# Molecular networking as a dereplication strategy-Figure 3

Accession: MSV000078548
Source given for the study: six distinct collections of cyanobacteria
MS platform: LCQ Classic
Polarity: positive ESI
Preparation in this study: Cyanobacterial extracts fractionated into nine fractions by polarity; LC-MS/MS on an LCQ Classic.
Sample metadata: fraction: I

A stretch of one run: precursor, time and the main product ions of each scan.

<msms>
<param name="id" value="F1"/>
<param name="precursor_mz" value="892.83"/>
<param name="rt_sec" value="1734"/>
<mz>260.90 290.63 340.53 390.77 488.20 532.66 537.41 538.78 539.49 558.67 586.02 615.15 637.25 638.53 642.81 661.83 664.30 688.43 742.04 750.53 764.32 765.20 785.85 806.42 830.33 833.98 892.98</mz>
<intensity>1973 2090 3072 1873 1111 3046 3080 7774 3792 3006 3895 10000 2144 2431 4561 4685 1723 3102 2813 2459 3850 2742 2006 3221 6436 3948 2131</intensity>
</msms>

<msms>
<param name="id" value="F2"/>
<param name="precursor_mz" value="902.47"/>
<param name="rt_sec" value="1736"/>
<mz>273.51 283.04 308.60 328.65 340.85 352.74 376.64 385.89 399.94 413.81 452.75 458.16 470.95 514.37 524.18 533.96 546.98 591.13 626.48 647.89 660.79 669.40 765.36 766.57 772.53 805.18 810.24 826.19 829.12 843.90 849.51 861.24 862.19 893.14 894.16 902.71</mz>
<intensity>1288 676 557 601 960 480 545 603 826 582 975 836 974 1273 966 650 814 466 614 596 670 773 490 672 635 1815 1432 479 695 1395 2183 579 1000 10000 1016 3354</intensity>
</msms>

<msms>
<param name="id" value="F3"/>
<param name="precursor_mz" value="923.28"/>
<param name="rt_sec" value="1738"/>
<mz>320.69 322.76 370.56 396.95 414.65 482.61 492.68 514.45 524.91 544.36 605.83 612.79 613.78 624.20 651.15 653.06 719.24 722.41 737.31 747.98 748.75 787.84 790.57 793.16 818.09 852.86 858.16 859.09 880.77 902.28 923.45</mz>
<intensity>2496 1315 418 1109 3782 1044 1418 837 2300 1176 858 1740 656 3435 1855 2722 1981 1409 840 3489 2920 7295 1471 1875 1182 942 2517 1808 1608 5073 10000</intensity>
</msms>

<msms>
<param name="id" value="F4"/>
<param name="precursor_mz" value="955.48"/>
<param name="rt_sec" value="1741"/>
<mz>300.24 351.90 407.04 572.21 663.17 664.78 683.91 693.34 706.29 709.16 729.02 759.04 789.17 802.78 840.36 847.50 878.78 881.19 886.91 894.11 897.03 899.60 908.59 955.36</mz>
<intensity>934 1020 555 2974 445 2045 1947 815 607 956 352 735 1677 2083 930 3838 1754 645 4175 953 716 684 309 10000</intensity>
</msms>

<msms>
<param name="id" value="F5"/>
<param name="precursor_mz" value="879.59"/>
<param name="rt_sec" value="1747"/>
<mz>295.64 296.87 317.10 317.79 326.01 340.82 355.22 377.20 384.70 432.19 440.95 444.25 490.42 502.10 508.24 535.11 559.94 560.68 572.75 594.24 623.25 640.49 643.46 661.80 692.40 742.98 753.64 783.88 795.35 811.08 812.15 831.16 848.52 860.91 871.03 871.88</mz>
<intensity>3962 3557 7593 3909 3918 2876 2256 3481 4358 1543 2118 2191 3020 2629 1492 1534 1412 2155 2118 3713 1973 5098 2683 2791 3892 1709 5410 1604 2266 1709 1475 3838 2430 2117 10000 1698</intensity>
</msms>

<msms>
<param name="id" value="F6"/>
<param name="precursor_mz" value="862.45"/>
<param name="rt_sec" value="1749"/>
<mz>248.50 276.60 453.72 461.41 540.00 583.88 617.56 628.14 634.78 665.91 730.35 780.33 795.22 804.95 813.21 818.62 834.16 843.29 843.96</mz>
<intensity>1769 4791 2703 10000 3061 1902 4304 1174 3476 3364 3307 2787 9319 2912 5856 4547 3032 1209 683</intensity>
</msms>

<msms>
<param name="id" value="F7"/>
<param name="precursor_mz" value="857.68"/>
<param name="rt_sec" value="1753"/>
<mz>242.77 264.79 341.26 352.84 355.85 385.04 396.80 472.63 484.89 503.09 508.10 516.42 523.98 535.02 552.23 579.25 613.14 624.39 634.16 648.93 669.37 678.68 684.07 710.81 720.95 722.98 766.34 767.11 774.15 782.39 797.41 810.90 816.04 821.34 849.28 857.49</mz>
<intensity>1382 2524 2935 1763 3088 5771 1649 2161 953 1052 1222 1652 1460 1155 1151 960 1716 1133 1257 1475 1963 1472 1429 1768 1663 1027 1334 1428 1327 956 2097 2410 3962 2177 10000 6069</intensity>
</msms>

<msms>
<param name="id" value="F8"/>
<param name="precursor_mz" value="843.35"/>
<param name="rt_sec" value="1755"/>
<mz>695.27 807.29 808.26 827.17 843.19</mz>
<intensity>1009 10000 1241 630 4636</intensity>
</msms>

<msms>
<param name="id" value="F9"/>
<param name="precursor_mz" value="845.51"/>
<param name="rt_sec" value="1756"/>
<mz>452.96 656.82 695.39 710.25 737.84 807.25 808.12 809.32 810.53 845.44</mz>
<intensity>292 348 834 409 521 7106 2379 2496 551 10000</intensity>
</msms>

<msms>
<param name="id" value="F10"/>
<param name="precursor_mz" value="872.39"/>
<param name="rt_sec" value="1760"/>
<mz>295.76 337.71 340.94 341.68 352.71 397.08 440.72 441.97 492.71 528.98 546.94 548.16 592.06 594.30 624.35 649.56 652.96 657.38 697.18 722.39 728.69 737.25 796.34 802.75 818.22 823.94 835.22 836.11 838.15 841.04 848.82 849.65 856.33 862.93 863.66 870.80</mz>
<intensity>2639 1367 1332 1403 1556 1261 1505 1816 3762 1791 1946 1530 2761 2581 2720 2588 1978 1667 1793 2234 2096 2173 1693 1462 1410 6006 1957 2352 2983 7461 3054 2330 3516 10000 1960 5542</intensity>
</msms>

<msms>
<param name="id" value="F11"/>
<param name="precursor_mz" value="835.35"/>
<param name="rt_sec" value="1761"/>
<mz>295.84 308.46 310.54 325.66 340.63 343.75 369.86 371.97 386.08 397.08 415.60 526.89 536.29 552.11 561.77 571.39 595.82 604.85 640.34 679.80 692.24 737.99 772.03 776.02 782.23 788.36 790.86 805.09 811.23 827.18 827.84 835.43</mz>
<intensity>4661 1203 1158 3440 977 524 1584 2626 2577 1518 525 2105 3351 1897 1411 910 1658 2529 4026 758 1843 3671 1065 2785 1723 1275 1279 2992 1740 9914 2001 10000</intensity>
</msms>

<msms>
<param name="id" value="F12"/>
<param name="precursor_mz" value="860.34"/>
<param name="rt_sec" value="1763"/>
<mz>251.10 252.35 264.84 328.89 384.87 401.78 456.08 468.00 528.39 562.84 603.13 663.23 689.08 692.35 706.22 724.16 725.40 729.47 753.64 782.11 799.21 813.36 816.22 825.31 831.78 850.73 860.41</mz>
<intensity>958 3531 4329 1279 2568 638 504 1319 1055 3085 10000 1251 1450 1071 1094 1301 1587 1230 3465 1038 1644 5225 1208 2542 2717 8191 4731</intensity>
</msms>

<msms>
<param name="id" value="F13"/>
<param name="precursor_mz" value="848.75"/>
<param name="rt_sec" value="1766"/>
<mz>304.67 320.66 341.09 482.05 483.70 527.13 634.13 672.46 683.98 687.29 779.72 790.26 801.92 809.07 810.75 813.73 829.94</mz>
<intensity>2622 4957 1537 4982 1698 4267 2533 6693 4220 2168 5404 10000 4742 1362 6989 1073 5409</intensity>
</msms>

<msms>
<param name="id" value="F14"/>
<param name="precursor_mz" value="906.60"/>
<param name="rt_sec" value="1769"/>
<mz>293.29 322.30 388.25 466.50 503.97 545.14 548.92 556.99 568.05 575.81 579.84 600.13 603.93 628.88 662.47 705.53 776.23 790.76 797.52 801.75 818.35 825.33 837.44 847.43 848.70 906.35</mz>
<intensity>9916 3190 2639 3292 924 2581 2506 3655 2377 2975 835 7783 5488 1026 1212 3432 3190 3429 4874 1915 6002 10000 6267 2466 3626 6645</intensity>
</msms>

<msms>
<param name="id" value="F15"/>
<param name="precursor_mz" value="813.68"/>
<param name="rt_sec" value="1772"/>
<mz>308.72 333.98 340.88 355.50 369.43 385.00 387.94 397.14 430.02 442.15 458.59 484.73 485.73 502.62 528.92 535.32 553.02 579.14 595.90 614.61 623.07 641.17 642.13 648.47 670.65 678.04 678.93 684.76 686.27 716.62 723.23 776.61 783.20 792.78 804.68 805.45</mz>
<intensity>5073 2124 7773 3015 3528 7163 2480 2194 3684 2239 2330 5132 2280 3340 6797 4663 4539 5938 2820 3333 2119 2737 2314 3474 10000 2585 3389 2070 4561 5220 5034 1874 2212 2576 7749 8091</intensity>
</msms>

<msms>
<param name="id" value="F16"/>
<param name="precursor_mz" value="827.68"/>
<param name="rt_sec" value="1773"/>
<mz>244.60 265.72 308.74 352.82 384.95 386.02 390.09 441.78 443.60 488.17 528.84 533.45 535.73 547.83 560.66 561.42 577.28 608.07 624.30 661.09 669.10 670.58 693.78 700.65 706.04 756.18 770.02 781.75 791.09 796.32 804.84 811.28 812.32 818.55 819.47 827.40</mz>
<intensity>1276 1574 4273 3889 5729 1237 2197 1719 1324 1634 1056 1133 3501 2560 2038 7035 1361 1509 1184 1537 2991 2741 1062 2312 2669 2200 1331 1343 2681 3510 10000 1420 2505 4929 5286 6940</intensity>
</msms>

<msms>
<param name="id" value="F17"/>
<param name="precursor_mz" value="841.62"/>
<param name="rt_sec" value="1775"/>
<mz>288.82 308.79 314.36 321.03 335.31 344.99 352.82 395.09 398.92 485.12 509.10 571.16 583.30 592.25 636.41 673.40 675.55 712.30 746.14 777.26 796.43 804.86 807.20 818.97 831.57 841.60</mz>
<intensity>1108 884 928 2297 2384 637 818 1336 594 535 881 664 755 515 787 378 1368 261 552 250 1007 328 368 3592 251 10000</intensity>
</msms>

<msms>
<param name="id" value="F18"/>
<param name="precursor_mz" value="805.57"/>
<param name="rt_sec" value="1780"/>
<mz>251.28 295.15 299.80 328.06 328.78 341.50 377.68 384.83 385.86 413.43 443.09 458.75 460.08 475.66 493.49 534.91 560.97 572.95 579.51 605.26 634.23 636.19 649.85 678.15 696.28 708.46 725.12 737.02 759.42 767.92 774.88 782.33 783.13 796.67 797.38 805.20</mz>
<intensity>1006 865 610 815 823 882 403 1175 2490 1254 461 717 1276 445 630 712 599 602 385 883 703 652 2092 543 482 886 1510 457 511 1154 382 1381 3853 4673 923 10000</intensity>
</msms>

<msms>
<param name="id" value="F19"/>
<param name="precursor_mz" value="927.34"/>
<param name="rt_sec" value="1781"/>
<mz>276.29 492.33 500.06 571.11 586.84 607.45 705.34 725.08 728.99 758.24 769.18 777.67 799.11 805.83 808.50 830.28 831.26 841.84 847.50 867.67 891.28 900.13 908.43 916.88 918.74 927.22</mz>
<intensity>555 201 580 145 162 278 966 347 320 966 242 384 503 135 599 2751 1823 250 532 175 378 408 234 350 545 10000</intensity>
</msms>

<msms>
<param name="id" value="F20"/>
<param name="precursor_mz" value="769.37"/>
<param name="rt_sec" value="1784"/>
<mz>237.07 273.53 296.08 339.59 340.81 384.82 396.14 396.78 489.08 535.29 552.02 603.49 605.73 626.13 629.09 634.53 640.22 648.75 650.08 660.29 685.16 696.32 716.53 723.21 728.01 761.07 769.22</mz>
<intensity>1127 1483 457 1031 2800 931 1637 663 1846 1102 905 3433 775 641 1045 4756 1135 732 1116 850 780 557 557 889 872 10000 1637</intensity>
</msms>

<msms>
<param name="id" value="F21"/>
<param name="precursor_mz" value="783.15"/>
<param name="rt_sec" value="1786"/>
<mz>305.86 308.82 341.18 354.04 370.61 384.81 440.74 485.01 528.77 561.10 591.08 592.82 618.09 620.24 622.98 626.83 663.04 665.90 716.64 728.45 756.20 783.21</mz>
<intensity>2544 1608 1699 1711 1145 986 785 1096 2597 2875 1529 583 966 1478 3163 1891 601 3574 1511 1190 694 10000</intensity>
</msms>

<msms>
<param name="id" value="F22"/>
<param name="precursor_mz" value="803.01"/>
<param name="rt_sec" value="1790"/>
<mz>403.13 576.39 666.47 766.28 774.35</mz>
<intensity>2114 3013 5664 3557 10000</intensity>
</msms>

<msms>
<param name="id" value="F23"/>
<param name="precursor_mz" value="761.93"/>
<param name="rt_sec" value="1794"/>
<mz>251.80 295.03 308.55 326.10 327.79 334.61 336.93 375.20 384.81 396.01 397.93 458.65 463.46 483.60 535.45 536.86 560.97 573.09 574.17 579.07 580.43 605.12 619.24 620.13 633.97 641.99 649.08 708.66 723.06 730.71 737.82 738.65 748.77 752.51 753.19 762.11</mz>
<intensity>2209 4988 2211 5547 5981 2996 2659 3149 1912 2610 1583 2095 2539 2064 2786 2125 1663 3660 2131 1976 3054 4907 3140 6919 2168 2305 3127 2227 1628 4214 1931 3618 2654 3508 10000 2969</intensity>
</msms>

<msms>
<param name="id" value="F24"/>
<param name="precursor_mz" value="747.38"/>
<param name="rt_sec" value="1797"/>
<mz>220.15 220.95 252.87 265.24 282.94 296.84 317.18 332.34 340.89 431.99 472.17 472.78 502.18 509.03 521.96 540.51 572.97 579.04 596.23 604.31 604.95 613.10 650.08 663.23 682.39 693.18 695.08 723.25 739.25 740.30 747.34</mz>
<intensity>2500 707 950 3823 2361 1236 1666 2565 10000 1917 3030 4859 1313 1186 2549 882 2636 4178 1447 4692 1378 7864 1541 3939 2911 5673 1831 1259 5666 1255 5351</intensity>
</msms>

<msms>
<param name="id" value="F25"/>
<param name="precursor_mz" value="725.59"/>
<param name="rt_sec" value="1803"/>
<mz>210.39 229.89 244.79 251.29 252.77 264.84 266.85 282.92 295.47 340.86 370.84 377.98 383.76 385.18 414.89 430.20 446.72 516.23 517.19 518.36 538.47 561.97 570.71 578.73 581.98 590.68 596.32 651.91 667.04 672.83 682.91 686.56 694.09 696.09 697.23 716.74</mz>
<intensity>751 723 1600 6001 1051 2832 807 1449 1434 1709 1819 737 2068 1742 1175 943 7437 948 1716 829 1030 1982 1021 2269 1523 7891 1117 998 2058 3047 770 2771 1346 827 888 10000</intensity>
</msms>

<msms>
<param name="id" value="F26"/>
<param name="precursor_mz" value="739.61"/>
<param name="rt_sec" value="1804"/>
<mz>237.69 264.89 265.49 283.58 286.88 292.45 295.11 296.55 342.03 354.69 369.58 384.86 396.99 416.21 440.47 459.06 484.80 485.68 535.08 580.10 635.14 667.29 668.37 716.66 718.25 731.02 739.21</mz>
<intensity>456 4112 997 2671 7415 3009 3200 417 894 2500 696 2936 2022 827 5120 548 525 484 776 750 714 1527 1985 10000 497 2952 7030</intensity>
</msms>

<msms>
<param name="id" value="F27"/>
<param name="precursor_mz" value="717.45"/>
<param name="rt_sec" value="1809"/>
<mz>229.13 242.46 264.74 310.77 328.01 352.51 440.50 484.90 556.39 568.86 619.46 625.35 640.12 668.59 681.10 686.39 694.48 708.57 717.76</mz>
<intensity>7269 3477 5229 1530 2403 6484 4953 3048 10000 5455 1930 1465 1227 3155 2585 3429 5493 7444 1448</intensity>
</msms>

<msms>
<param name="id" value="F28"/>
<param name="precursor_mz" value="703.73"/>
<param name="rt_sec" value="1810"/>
<mz>198.74 220.85 228.50 251.28 264.93 273.33 283.30 299.53 307.02 308.17 326.03 340.79 355.36 361.32 377.50 414.65 428.80 440.83 490.89 528.90 553.17 560.20 561.20 568.43 569.08 572.82 573.95 584.61 604.95 634.24 660.79 672.25 673.18 678.81 685.62 694.88</mz>
<intensity>3645 2328 986 3025 770 1604 833 1074 1176 1089 1214 4165 860 798 972 2079 798 759 2489 1048 1879 3005 732 1951 3618 1191 897 1631 936 1136 941 1702 1530 858 1421 10000</intensity>
</msms>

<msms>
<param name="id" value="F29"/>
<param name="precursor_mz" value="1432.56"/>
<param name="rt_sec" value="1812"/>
<mz>723.06 768.39 836.88 924.88 1015.56 1045.18 1070.28 1204.43 1233.45 1238.48 1292.56 1355.32 1367.36 1377.79 1399.50 1415.25</mz>
<intensity>596 630 677 887 1031 2096 403 1102 742 666 890 744 1459 1311 633 10000</intensity>
</msms>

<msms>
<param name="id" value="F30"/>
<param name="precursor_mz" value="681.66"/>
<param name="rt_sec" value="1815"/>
<mz>198.80 220.78 229.86 242.55 250.27 272.83 295.09 308.54 333.93 335.69 339.36 360.83 383.44 385.03 399.39 457.04 509.13 546.80 553.06 592.13 596.20 604.55 607.82 621.20 633.72 650.87 672.60 675.43</mz>
<intensity>856 3008 599 2113 799 1135 734 571 530 773 495 2003 2922 582 2490 971 978 5898 1948 586 431 1768 1031 486 413 1249 10000 961</intensity>
</msms>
